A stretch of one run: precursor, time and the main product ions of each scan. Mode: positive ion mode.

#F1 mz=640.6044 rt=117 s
mz,intensity
638.4907,3
622.2954,4
620.7587,4
619.1782,4
616.1613,6
613.2412,6
612.2183,18
603.0240,4
593.6613,3
584.7092,3
583.1520,4
580.9301,4
576.0254,4
536.6156,4
528.2874,8
527.2188,44
445.1288,4
444.7695,4
428.1719,4
427.1846,20
426.3416,4
368.8911,5
314.1542,6
263.9281,3
214.0887,34
197.1077,11
196.0748,100
186.1369,9

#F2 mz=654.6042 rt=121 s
mz,intensity
636.3060,8
635.7835,7
627.3674,14
626.2648,15
624.1110,8
618.9609,8
614.7855,7
593.2056,8
591.9215,14
590.8170,8
580.2102,8
542.2870,9
541.4880,7
541.2310,33
528.1440,12
527.2742,39
467.4937,9
459.0002,23
441.2458,16
427.4109,21
315.1084,9
229.0809,9
228.1473,38
214.0445,31
211.1549,16
210.1284,89
196.0788,100
186.1213,16

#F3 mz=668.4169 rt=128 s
mz,intensity
657.9906,8
654.6801,10
650.1033,8
646.3972,10
640.1673,20
630.7691,19
622.9240,9
621.0015,10
605.9146,10
604.2737,11
561.9546,9
555.1996,9
547.5500,8
542.9283,8
542.3879,9
541.4091,8
541.1542,30
525.0548,11
473.2878,13
455.0222,15
441.1140,16
425.0614,9
314.2548,9
228.0860,70
214.0143,14
211.0907,14
210.0697,100
195.9843,20

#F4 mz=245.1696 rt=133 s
mz,intensity
233.2415,5
227.1399,8
226.1470,7
222.7403,8
219.7479,12
217.0791,100
215.0558,21
214.8400,8
209.2212,16
200.1497,16
199.1618,21
198.0846,20
197.0892,10
189.1821,4
189.0257,11
188.2411,12
187.1383,7
186.2372,56
184.0218,4
175.1837,7
172.0898,13
161.0203,3
155.0207,5
149.0201,3
134.9588,7
133.0867,3
120.0433,74
102.1156,3

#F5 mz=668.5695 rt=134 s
mz,intensity
665.8660,6
650.1598,5
640.2521,20
633.9949,5
623.9926,4
622.5500,4
608.2407,5
605.8897,4
604.5991,7
604.2701,6
603.9062,6
578.9277,7
572.5541,5
555.2816,7
542.2350,9
541.2827,19
459.0301,7
441.2318,29
428.9912,16
414.2444,4
328.1157,4
307.9351,8
273.0237,5
228.1173,20
214.1143,11
211.1539,7
210.1125,100
196.1068,13

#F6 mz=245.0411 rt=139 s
mz,intensity
243.1157,5
229.0684,14
226.9447,23
225.1780,13
219.0217,4
217.1031,71
215.1611,38
201.1775,9
200.0430,20
199.0803,8
197.8071,12
197.1780,17
184.1467,9
182.9594,17
175.0854,11
173.1157,9
171.9907,12
167.1156,12
163.1464,11
161.0824,8
159.0530,11
154.1160,6
153.0218,16
150.9585,4
149.0528,9
131.1463,5
121.0528,13
120.0600,100

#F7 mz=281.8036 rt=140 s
mz,intensity
265.1834,31
264.8681,7
264.1532,5
263.2581,21
258.2745,5
252.0639,9
247.1936,61
245.1529,22
223.0870,5
221.2122,5
195.1245,5
184.0374,6
182.0473,27
181.0309,12
179.9953,100
177.1247,5
167.1368,6
165.0261,4
163.0475,11
160.1781,6
154.0134,6
152.9870,18
148.9969,9
135.1003,14
125.1359,5
123.0147,6
120.9850,8
111.1391,7

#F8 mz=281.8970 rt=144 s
mz,intensity
265.2159,61
264.1682,18
263.1603,24
253.0671,6
251.9183,4
248.1302,6
247.2388,72
245.1461,11
230.0372,6
219.1866,4
205.0767,5
197.0276,7
191.0429,4
182.0537,15
181.0737,10
180.0388,100
179.1326,6
177.9133,5
177.1344,10
167.0470,5
163.1644,10
153.0061,19
151.0726,7
149.1266,12
136.9946,4
135.1022,11
125.1251,13
111.1239,7

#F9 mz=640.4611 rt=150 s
mz,intensity
638.9291,5
622.2921,5
620.1157,4
617.5259,7
613.2411,3
612.2547,10
606.8978,3
602.9244,4
595.7137,4
575.8699,3
556.9600,5
529.1472,5
528.2307,7
527.2308,38
515.7717,4
514.9617,4
428.3019,4
427.2748,26
409.8352,4
408.9916,6
395.8987,4
395.1468,4
314.2307,4
268.1294,4
214.1222,47
210.1559,5
196.9628,5
196.0970,100

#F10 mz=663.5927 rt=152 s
mz,intensity
641.2885,8
638.1142,5
631.6160,6
627.3031,6
626.1445,6
620.4201,8
619.1102,5
617.6162,5
608.3154,34
607.7732,6
607.3134,100
603.1271,7
552.3140,59
551.5691,10
551.2848,84
550.2648,17
549.2097,56
542.6218,8
537.2585,6
497.2458,5
496.1735,14
495.1036,14
476.0807,5
450.2491,11
449.1997,8
354.0561,5
336.1151,49
316.2425,7

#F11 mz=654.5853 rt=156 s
mz,intensity
643.0980,9
640.3720,13
635.7456,12
626.2923,9
625.9434,13
591.1549,9
590.8807,10
570.8397,9
569.8352,15
542.2526,8
541.2867,48
534.6158,13
530.3990,9
527.3708,10
527.1985,18
495.7406,9
441.2563,13
427.2669,11
427.0689,23
228.1018,32
214.0984,60
211.1431,14
210.0579,100
200.1153,9
197.1046,15
196.1145,50
187.1022,16
186.0963,21

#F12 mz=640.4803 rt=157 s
mz,intensity
638.2102,4
622.9027,7
621.7532,4
621.2730,6
612.3745,9
612.1452,9
603.1818,4
595.0713,4
594.8031,6
578.9384,3
577.8380,7
556.9279,4
531.7100,4
528.2045,10
527.3748,8
527.1830,32
520.2365,3
519.8037,4
513.3892,6
445.1257,8
428.2247,9
427.2146,15
312.0855,5
246.8031,3
215.1464,3
214.1010,42
197.1046,10
196.0873,100

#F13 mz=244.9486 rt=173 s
mz,intensity
233.8342,13
229.0587,14
228.8652,11
227.1800,67
226.0216,5
225.1947,8
222.9281,5
221.7546,6
217.0782,93
216.1463,7
215.2439,7
215.1190,57
208.8341,9
207.8973,14
200.9867,11
199.9594,9
199.0112,20
197.2408,18
189.0844,27
187.0216,5
186.1720,100
183.0278,51
167.0171,10
158.9591,21
150.9901,9
131.0581,13
120.0787,82
107.1417,14

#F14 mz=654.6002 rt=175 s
mz,intensity
642.7524,8
640.3025,7
636.0039,8
634.5752,8
626.3958,20
617.8143,15
608.8989,11
606.8666,11
605.7721,9
594.9353,8
591.3346,8
542.2195,19
541.2701,37
532.9908,10
528.2099,19
527.3604,18
450.1352,15
441.1013,10
428.2046,12
427.2061,7
310.0545,11
243.1155,8
228.0922,18
215.0988,8
214.0899,40
210.1095,100
200.0521,11
196.1028,76

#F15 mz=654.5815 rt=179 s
mz,intensity
637.0982,18
626.3204,13
616.9603,17
611.6766,12
604.0674,13
595.1470,15
594.6816,13
591.9571,12
591.6335,17
589.8801,17
583.0868,13
562.0245,12
543.8647,13
541.3210,24
528.2118,18
527.2388,22
442.1680,16
441.2397,62
427.2294,23
405.2405,14
314.2145,19
297.1471,12
228.1503,39
214.0505,48
210.1422,95
199.9105,13
197.0856,26
196.0435,100

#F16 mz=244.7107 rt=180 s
mz,intensity
228.9221,20
227.8966,13
227.2044,15
226.9753,33
225.9624,21
224.8969,14
217.0369,93
216.1109,23
208.9280,13
197.2424,17
197.0532,5
187.1325,21
186.2023,100
184.9589,11
183.1848,12
182.9525,28
181.8967,7
174.0531,12
167.0216,17
159.1502,16
158.9278,8
150.9774,9
146.9904,17
144.1576,13
135.0070,14
131.0837,6
122.9578,4
120.1077,66

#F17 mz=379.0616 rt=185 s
mz,intensity
377.0389,29
363.1750,35
361.2454,40
347.4307,23
335.9178,24
334.0353,41
331.2217,30
295.2172,51
293.0333,46
271.0847,22
267.1864,28
257.8977,27
254.1702,24
253.1158,49
252.0257,32
251.0907,56
241.1466,20
237.2524,24
199.1087,28
195.0704,38
185.0975,26
183.1444,28
178.0843,26
171.0470,100
159.1329,63
157.1349,89
145.1165,24
111.0933,20

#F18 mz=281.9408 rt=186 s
mz,intensity
265.1910,42
263.1567,23
248.9848,4
248.0216,4
247.1728,41
246.2897,5
245.1555,8
234.1047,5
225.8969,4
208.0532,4
198.2360,4
191.1427,5
184.1950,8
182.0212,7
181.0220,19
180.0224,100
177.0750,4
163.1168,8
156.1402,4
155.0759,8
153.0087,7
148.1017,6
139.0275,5
135.0784,4
125.1544,4
123.0381,4
111.0335,4
106.9808,4

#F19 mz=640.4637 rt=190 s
mz,intensity
623.1840,7
620.9752,13
617.1783,7
612.2460,13
604.9327,13
600.3683,9
597.3250,15
592.8999,8
592.7307,15
576.9689,19
575.7581,7
575.4578,8
554.8058,6
527.2249,49
512.5246,6
508.8782,8
476.0543,7
428.1945,7
427.2739,35
399.0649,7
397.8838,8
383.0218,10
314.1223,9
215.0872,7
214.1071,72
197.0385,16
196.0900,100
186.1145,10

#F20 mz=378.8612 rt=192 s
mz,intensity
361.9062,24
361.3427,18
360.1780,31
359.9018,20
358.9318,42
334.0168,18
330.1418,18
307.0973,19
295.2549,18
295.0795,24
293.1500,18
271.1938,16
253.1180,87
252.1310,26
251.1630,46
246.1174,18
228.9283,19
217.1624,19
211.0724,18
201.0809,16
195.0686,18
172.1648,23
171.1295,32
159.0699,100
157.0716,51
155.0673,18
130.9697,17
129.1364,21

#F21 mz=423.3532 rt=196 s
mz,intensity
408.1180,64
407.1710,36
406.4289,31
406.0938,47
405.2393,100
405.0014,53
404.1678,84
402.8268,27
392.7102,32
388.9280,74
387.0843,33
386.0288,32
385.3938,34
383.3583,23
376.7753,29
366.2114,29
355.0869,23
336.1157,44
334.1496,25
330.0225,38
327.2741,39
324.3970,32
308.0777,43
301.0152,38
287.2717,45
240.0531,23
237.1469,40
211.1469,29

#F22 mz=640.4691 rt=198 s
mz,intensity
635.7719,5
626.7697,7
622.2577,5
621.9532,5
613.1212,6
612.2299,22
604.6948,6
599.8381,5
595.7694,4
593.8794,5
584.2413,5
578.9913,8
578.0977,8
576.6471,4
575.8950,8
535.0536,5
528.6642,5
528.2578,18
527.2339,23
520.2721,6
443.3029,5
427.2641,19
412.4904,4
408.0653,5
314.0491,9
214.1059,62
197.0585,7
196.0935,100

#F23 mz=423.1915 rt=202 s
mz,intensity
421.0950,19
407.3176,40
406.2523,23
405.1637,100
404.1545,88
403.9017,21
401.7402,20
391.1119,33
385.2239,45
381.3991,41
380.1629,33
379.1533,87
362.0166,32
361.1314,33
360.8554,34
354.7721,22
350.9998,51
344.1469,20
336.1978,84
334.2141,25
333.8376,34
317.0599,20
291.8970,28
274.9636,39
268.9512,37
237.1153,27
209.0806,28
202.1779,21

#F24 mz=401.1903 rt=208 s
mz,intensity
399.3223,7
383.1384,30
378.6575,8
357.2584,7
357.1205,59
339.1462,11
314.0738,7
313.1620,61
310.1237,7
295.1200,40
283.2140,10
252.1675,7
251.0516,38
239.0965,21
216.0845,9
215.0650,29
208.0735,7
207.0467,39
195.0835,29
189.0393,35
177.0450,28
163.0633,15
147.0366,10
146.0404,8
145.0666,46
133.0683,100
131.0935,8
127.1175,8

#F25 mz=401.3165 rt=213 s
mz,intensity
383.1679,27
358.1584,5
357.9572,5
357.1753,65
339.1007,16
313.1618,48
296.1061,5
295.1529,22
269.0733,10
258.9609,4
251.0643,30
239.0545,24
232.8946,4
225.0833,8
221.0244,4
215.0431,24
207.0415,33
195.0681,23
189.0769,13
188.8767,18
177.0676,29
171.0558,11
163.0347,11
151.0760,13
145.0488,50
134.0459,7
133.0706,100
118.9855,5

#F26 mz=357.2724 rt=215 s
mz,intensity
340.9330,10
340.1170,5
339.1273,18
338.2855,21
337.2039,11
336.7720,8
325.1469,5
313.1955,22
299.2717,6
295.0601,6
269.1179,13
265.2085,11
263.1536,6
252.1091,8
251.0564,20
239.0517,6
224.7434,11
215.1100,9
207.0890,27
195.0598,28
189.0555,31
177.0860,12
171.1791,5
162.9746,6
151.1206,6
145.0217,50
134.0021,7
133.0634,100

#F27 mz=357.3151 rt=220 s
mz,intensity
343.9680,36
341.9671,19
339.7090,12
339.1979,45
338.9657,24
338.0848,27
337.1467,29
335.2469,17
319.9907,11
317.2552,11
313.1561,54
295.1368,19
291.2751,14
269.0848,21
263.2095,16
251.0975,51
215.1071,17
207.9284,16
207.1368,26
195.1049,34
188.9074,22
177.0385,25
163.1107,16
150.0530,12
145.0402,63
133.0746,100
130.9908,12
109.0767,12

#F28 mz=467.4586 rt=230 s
mz,intensity
464.8820,4
451.1189,13
450.3362,4
449.1986,11
448.3835,5
448.1407,21
445.2746,5
444.3342,6
425.2525,14
423.1847,100
420.9906,9
418.1155,6
407.0931,8
403.0530,8
393.7419,5
382.2718,7
379.0953,10
354.0527,6
337.1468,5
336.0842,7
325.0533,8
317.0537,4
296.3341,9
279.1158,13
259.1158,6
248.9794,7
239.9295,10
232.0221,7

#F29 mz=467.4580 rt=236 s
mz,intensity
451.4280,5
448.2316,24
437.1469,4
432.9596,8
424.8811,4
423.1976,100
409.9593,17
405.3774,3
405.0959,24
395.1448,2
394.6823,4
380.1155,7
379.1340,7
361.2511,5
360.9596,11
339.0527,7
336.0206,3
335.1781,6
323.1451,4
319.0529,6
317.0841,6
257.3027,6
236.9907,16
216.0530,20
215.0834,7

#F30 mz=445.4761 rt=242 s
mz,intensity
428.1152,12
427.0883,23
425.8867,8
402.2995,16
401.1716,63
383.1740,21
364.3976,11
358.1544,13
357.1456,64
339.1561,50
327.1276,12
313.1131,14
296.2158,16
295.0524,62
283.1045,20
259.0770,9
252.1003,13
251.1078,49
239.0794,51
233.0257,14
221.0061,20
215.1058,59
207.0053,20
189.0506,51
177.0593,97
171.0670,9
145.0708,44
133.0786,100

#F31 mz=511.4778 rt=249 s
mz,intensity
493.3610,15
493.1161,7
492.2406,6
468.3037,9
468.0900,21
467.1801,100
454.2717,7
450.2843,16
449.1541,16
448.0840,3
423.0840,6
417.1144,2
405.1681,23
379.1461,5
361.0665,31
352.2086,3
349.2099,7
303.0534,5
301.1159,7
250.1154,5
243.0143,6
218.0220,12
213.0218,5

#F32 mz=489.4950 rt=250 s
mz,intensity
472.2100,13
471.1853,36
446.1939,28
445.1891,100
444.6650,12
427.2112,11
409.0626,9
402.1272,17
401.2238,64
383.2088,32
357.2955,10
339.1025,32
327.2469,10
295.1071,77
283.0494,40
259.0279,13
251.0793,44
239.0398,33
232.9359,12
221.1154,21
215.0486,45
195.1127,44
189.1138,29
177.0450,59
171.0866,10
162.9883,13
153.1215,10
145.0261,32

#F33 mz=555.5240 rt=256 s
mz,intensity
538.2719,18
537.2663,21
512.5210,2
511.2119,100
493.1457,33
469.2394,2
468.2451,5
468.0600,5
467.1792,16
450.2406,10
449.1845,31
423.2008,24
419.1155,8
405.2069,9
405.0202,14
377.1489,11
361.0214,6
348.0846,5
335.1225,9
318.0217,12
310.1171,10
306.0533,5

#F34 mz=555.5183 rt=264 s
mz,intensity
537.2408,15
529.1846,11
512.1721,32
511.1964,100
508.8833,23
507.8689,15
506.4282,32
493.1786,8
491.2102,12
485.5535,31
467.1780,27
466.1168,39
449.3366,34
437.5382,29
425.0528,7
423.2728,17
422.9941,12
422.6800,11
405.1161,30
387.6784,13
386.0218,27
378.9908,15
371.9594,16
317.0844,8
303.1469,14
300.8343,10
261.0529,5
229.1155,19

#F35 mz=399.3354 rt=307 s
mz,intensity
390.9666,29
389.1612,42
386.0218,23
385.0427,28
383.1152,48
382.0028,43
377.6582,28
377.1348,64
371.1915,58
361.9748,29
355.1200,100
353.0441,32
345.7411,31
339.2542,28
327.2580,71
295.0958,35
271.1783,28
258.1151,40
236.0400,42
221.1219,31
219.0321,31
214.1184,94
198.8831,26
195.1973,45
192.0966,36
177.0572,61
148.0244,28
133.0928,84

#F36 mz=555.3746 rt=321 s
mz,intensity
541.9252,15
538.3199,27
538.0001,28
537.3275,28
537.0685,57
536.1757,100
535.8123,14
528.5009,19
528.2410,17
521.0376,21
518.9128,16
517.1373,31
512.3002,23
511.2551,64
508.7430,14
494.2876,22
493.9176,34
493.2125,22
493.0462,33
491.0345,32
476.3992,18
422.0237,16
405.1598,14
397.2493,16
363.0595,21
357.2001,21
354.9308,17
326.1013,21

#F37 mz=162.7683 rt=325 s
mz,intensity
120.0211,8
119.0901,100
105.9958,5
105.0478,17

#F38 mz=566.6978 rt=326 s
mz,intensity
549.6156,9
549.1459,25
548.1934,77
547.8060,27
547.2136,8
532.3015,6
532.0400,12
531.1371,47
530.1761,100
529.5012,6
529.2638,9
528.3696,5
514.1845,16
513.2216,25
512.7970,5
512.4449,6
512.1292,26
511.7341,11
494.2318,6
328.0815,8
311.1771,7
310.0166,12
293.1385,12
292.0300,14
276.0225,6
275.0468,8
274.0593,13
220.8906,4

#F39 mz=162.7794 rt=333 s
mz,intensity
143.0384,8
133.0828,6
120.1159,10
119.1257,100
104.9959,48

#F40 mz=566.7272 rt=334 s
mz,intensity
556.1544,33
549.9875,26
549.1156,15
548.8325,17
548.2692,20
548.0692,100
547.1827,40
533.2364,21
531.9654,31
531.1277,49
530.6679,20
530.0312,33
529.1810,37
528.2214,13
526.9031,13
519.8904,36
511.2166,26
509.9130,17
505.1355,29
503.9526,18
502.0316,20
477.2297,14
440.9284,17
431.1160,13
414.0844,14
395.0752,16
329.3030,13
309.9284,13

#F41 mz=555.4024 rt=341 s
mz,intensity
545.4282,20
538.9999,100
538.1486,26
537.0386,75
536.1870,28
536.0280,54
535.6335,27
534.3456,27
533.4281,16
528.9237,18
526.1125,25
524.9695,32
518.0022,21
512.3611,23
511.1479,41
501.0535,49
496.0051,17
493.1796,47
468.2400,20
425.2719,16
423.3141,15
379.1411,23
359.1789,20
355.1157,18
335.8992,24
294.0532,30
277.1740,15
272.1660,18

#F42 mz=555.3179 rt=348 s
mz,intensity
539.1526,18
538.9393,100
537.0503,50
536.1998,16
536.0092,57
533.0219,16
527.0191,16
525.9592,14
519.2008,26
517.9309,20
511.2297,81
498.8657,16
496.8703,23
495.3040,15
495.0294,17
494.1339,21
493.2415,36
492.3659,31
491.2130,30
475.0219,14
451.1779,15
419.1248,19
416.9747,14
404.1479,13
390.0978,24
339.9880,15
298.9875,19
281.9410,16

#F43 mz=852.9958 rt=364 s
mz,intensity
708.4347,11
707.3810,48
706.4138,100
560.3883,3
399.2996,6
398.3007,30
380.2724,3

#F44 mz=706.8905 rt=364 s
mz,intensity
562.3350,5
561.3585,36
560.3518,100
399.3419,8
398.3385,29
380.2961,5

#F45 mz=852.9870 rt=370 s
mz,intensity
708.3972,12
707.3902,54
706.4067,100
561.3251,2
560.3528,2
399.3532,4
398.3071,28
380.1967,3

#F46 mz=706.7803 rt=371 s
mz,intensity
562.2797,5
561.3460,46
560.3548,100
399.2753,12
398.2941,43
380.3664,5

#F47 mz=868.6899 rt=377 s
mz,intensity
866.3888,6
851.2977,4
850.5375,11
849.2111,2
848.0579,3
805.9434,3
802.9960,3
724.4175,10
723.3665,32
722.4388,100
720.3958,3
708.4206,13
707.4092,39
706.4168,98
561.3542,5
560.4056,9
399.3069,12
398.3079,43
397.1593,2
380.2643,12

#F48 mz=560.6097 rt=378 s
mz,intensity
543.8810,2
541.1522,3
529.4602,2
527.5221,2
526.2177,3
524.8475,2
505.9906,3
501.2772,6
497.2829,3
496.2694,2
483.1451,2
465.9538,3
400.3376,3
399.3040,24
398.3380,100
384.3963,2
381.3327,5
380.3246,33
367.3934,2
366.2414,4
339.2693,2
324.2406,2
312.1425,3
299.0842,3
277.1160,2
253.2549,3
164.9799,3

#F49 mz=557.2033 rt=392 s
mz,intensity
555.2823,6
543.9437,7
542.9629,26
541.9733,100
540.9814,3
539.9855,14
538.9744,34
530.0467,4
528.9987,12
526.9854,24
525.9781,77
525.0032,90
524.0626,4
497.9593,3
496.9935,5

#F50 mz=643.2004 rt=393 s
mz,intensity
626.2633,10
625.8430,7
625.2239,10
625.0236,10
624.1711,69
623.1646,100
618.4739,8
608.2026,6
600.1232,7
599.2087,45
594.9066,6
593.0674,8
581.0980,8
576.4487,10
573.5532,7
555.2848,6
537.2706,16
511.2378,9
493.2092,11
486.0542,6
462.1497,6
461.0979,9
460.1809,6
449.1871,6
417.1360,17
258.9970,7
214.0501,6
196.0661,14

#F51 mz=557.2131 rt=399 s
mz,intensity
555.2180,50
543.9388,7
542.9701,37
541.9760,97
541.0405,4
540.0591,13
539.0056,42
529.9960,3
528.9603,10
527.9844,6
526.9613,23
525.9933,77
524.9727,100
513.0342,6
510.9284,2
499.0022,2
497.9970,4
497.0518,5

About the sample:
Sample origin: Fungi
Mass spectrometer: amaZon X
Preparation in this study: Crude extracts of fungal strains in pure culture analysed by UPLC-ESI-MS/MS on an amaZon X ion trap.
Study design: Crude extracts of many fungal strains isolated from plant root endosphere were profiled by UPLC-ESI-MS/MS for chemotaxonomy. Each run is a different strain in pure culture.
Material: crude extract of pure fungal culture
Setting: root endosphere isolate
Method: UPLC-ESI-MS/MS, amaZon X
Dataset: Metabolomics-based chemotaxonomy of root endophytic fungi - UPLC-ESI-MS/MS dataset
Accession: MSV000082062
